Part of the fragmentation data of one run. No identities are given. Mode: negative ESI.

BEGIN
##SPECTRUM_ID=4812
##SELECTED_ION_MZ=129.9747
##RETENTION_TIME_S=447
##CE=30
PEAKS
61.987|999
105.120|25
END

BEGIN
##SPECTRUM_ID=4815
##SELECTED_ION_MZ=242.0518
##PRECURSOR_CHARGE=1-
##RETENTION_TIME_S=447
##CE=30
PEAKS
61.987|999
END

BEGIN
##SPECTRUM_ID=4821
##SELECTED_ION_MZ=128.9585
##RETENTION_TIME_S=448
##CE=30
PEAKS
55.624|251
57.034|363
67.018|999
70.799|264
END

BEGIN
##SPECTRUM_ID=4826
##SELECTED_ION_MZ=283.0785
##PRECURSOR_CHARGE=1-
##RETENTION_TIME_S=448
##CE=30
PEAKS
61.987|999
END

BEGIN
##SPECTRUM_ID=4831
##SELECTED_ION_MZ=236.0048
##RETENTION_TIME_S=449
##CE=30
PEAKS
61.987|999
142.998|111
END

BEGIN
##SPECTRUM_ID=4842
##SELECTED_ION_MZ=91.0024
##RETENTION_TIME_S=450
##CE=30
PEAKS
59.966|845
71.840|877
88.832|999
END

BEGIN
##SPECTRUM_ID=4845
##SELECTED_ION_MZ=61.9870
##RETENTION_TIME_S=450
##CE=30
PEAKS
61.987|999
END

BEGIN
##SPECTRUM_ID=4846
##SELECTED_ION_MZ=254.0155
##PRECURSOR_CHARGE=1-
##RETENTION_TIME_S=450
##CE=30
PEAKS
61.987|999
END

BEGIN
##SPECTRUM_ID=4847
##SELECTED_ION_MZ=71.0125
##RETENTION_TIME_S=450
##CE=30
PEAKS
53.002|34
68.683|32
71.013|999
END

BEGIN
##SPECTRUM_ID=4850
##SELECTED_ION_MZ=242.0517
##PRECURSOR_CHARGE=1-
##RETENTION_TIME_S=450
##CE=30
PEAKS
61.987|999
218.412|21
END

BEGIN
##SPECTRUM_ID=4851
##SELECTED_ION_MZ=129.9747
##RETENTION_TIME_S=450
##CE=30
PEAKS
61.987|999
83.396|33
86.303|32
END

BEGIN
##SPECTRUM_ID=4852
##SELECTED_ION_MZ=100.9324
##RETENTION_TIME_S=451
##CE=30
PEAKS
55.018|108
73.028|108
100.932|999
END

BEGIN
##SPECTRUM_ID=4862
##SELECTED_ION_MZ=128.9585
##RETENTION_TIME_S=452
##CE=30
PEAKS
57.033|328
58.642|124
67.018|999
70.156|138
89.550|118
103.399|135
END

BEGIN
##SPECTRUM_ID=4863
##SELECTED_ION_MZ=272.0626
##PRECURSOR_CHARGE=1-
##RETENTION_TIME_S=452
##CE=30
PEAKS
61.987|999
END

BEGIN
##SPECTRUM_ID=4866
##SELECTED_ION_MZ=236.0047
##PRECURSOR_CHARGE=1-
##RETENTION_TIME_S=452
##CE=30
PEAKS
61.987|999
142.998|94
END

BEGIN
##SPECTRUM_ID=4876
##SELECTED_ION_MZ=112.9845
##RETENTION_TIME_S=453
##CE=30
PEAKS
68.994|467
74.693|218
83.930|258
85.028|999
87.177|221
94.556|201
END

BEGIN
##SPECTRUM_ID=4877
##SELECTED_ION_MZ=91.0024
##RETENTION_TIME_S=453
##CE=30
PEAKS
71.066|999
75.700|809
END

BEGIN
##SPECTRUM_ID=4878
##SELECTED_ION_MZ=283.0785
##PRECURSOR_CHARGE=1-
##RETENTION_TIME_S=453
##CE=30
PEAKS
50.037|23
61.987|999
165.908|30
248.263|26
END

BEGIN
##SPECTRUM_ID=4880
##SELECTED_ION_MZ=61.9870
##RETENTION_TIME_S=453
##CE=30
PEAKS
61.987|999
END

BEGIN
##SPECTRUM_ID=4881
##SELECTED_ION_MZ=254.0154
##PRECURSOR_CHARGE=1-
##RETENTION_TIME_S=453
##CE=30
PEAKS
61.987|999
END

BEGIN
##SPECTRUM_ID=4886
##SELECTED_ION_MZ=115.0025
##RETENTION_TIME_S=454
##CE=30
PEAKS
59.013|106
71.013|207
87.008|999
115.002|25
END

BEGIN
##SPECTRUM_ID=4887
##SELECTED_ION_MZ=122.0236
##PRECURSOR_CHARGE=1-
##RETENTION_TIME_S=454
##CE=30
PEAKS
51.421|67
52.377|68
78.034|92
122.024|999
END

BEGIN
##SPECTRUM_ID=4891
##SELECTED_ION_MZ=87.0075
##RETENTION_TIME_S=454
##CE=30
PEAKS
59.012|49
72.992|39
87.008|999
END

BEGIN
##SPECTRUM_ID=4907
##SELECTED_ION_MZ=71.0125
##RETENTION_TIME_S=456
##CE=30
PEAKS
53.002|66
68.997|18
71.013|999
END

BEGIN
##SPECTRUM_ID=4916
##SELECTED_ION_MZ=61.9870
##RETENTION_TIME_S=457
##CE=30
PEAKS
61.987|999
END

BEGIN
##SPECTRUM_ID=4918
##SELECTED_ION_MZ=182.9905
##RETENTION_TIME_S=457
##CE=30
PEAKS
71.013|445
115.003|999
136.985|24
END

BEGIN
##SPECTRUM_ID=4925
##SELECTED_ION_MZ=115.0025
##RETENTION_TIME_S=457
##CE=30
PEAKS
52.062|35
59.013|135
71.013|807
87.008|999
115.003|173
END

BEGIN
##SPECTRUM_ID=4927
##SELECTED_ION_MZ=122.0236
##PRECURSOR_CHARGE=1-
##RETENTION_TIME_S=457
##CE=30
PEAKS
51.949|48
78.034|292
119.869|58
122.024|999
END

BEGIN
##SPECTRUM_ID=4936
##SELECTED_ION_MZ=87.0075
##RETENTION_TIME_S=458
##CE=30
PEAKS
58.005|11
59.013|67
72.992|111
87.008|999
END

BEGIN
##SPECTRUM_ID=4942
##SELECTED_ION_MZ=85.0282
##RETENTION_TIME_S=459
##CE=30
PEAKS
50.464|23
51.240|24
51.310|25
54.567|28
56.535|25
85.028|999
END

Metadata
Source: Arabidopsis thaliana
Acquired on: Thermo Q Exactive HF hybrid Orbitrap
Preparation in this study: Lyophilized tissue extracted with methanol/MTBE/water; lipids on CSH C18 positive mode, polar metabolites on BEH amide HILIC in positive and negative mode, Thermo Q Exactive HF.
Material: plant tissue
Method: HILIC amide, negative mode
Study: Arabidopsis Nit1 knockout metabolomics
Repository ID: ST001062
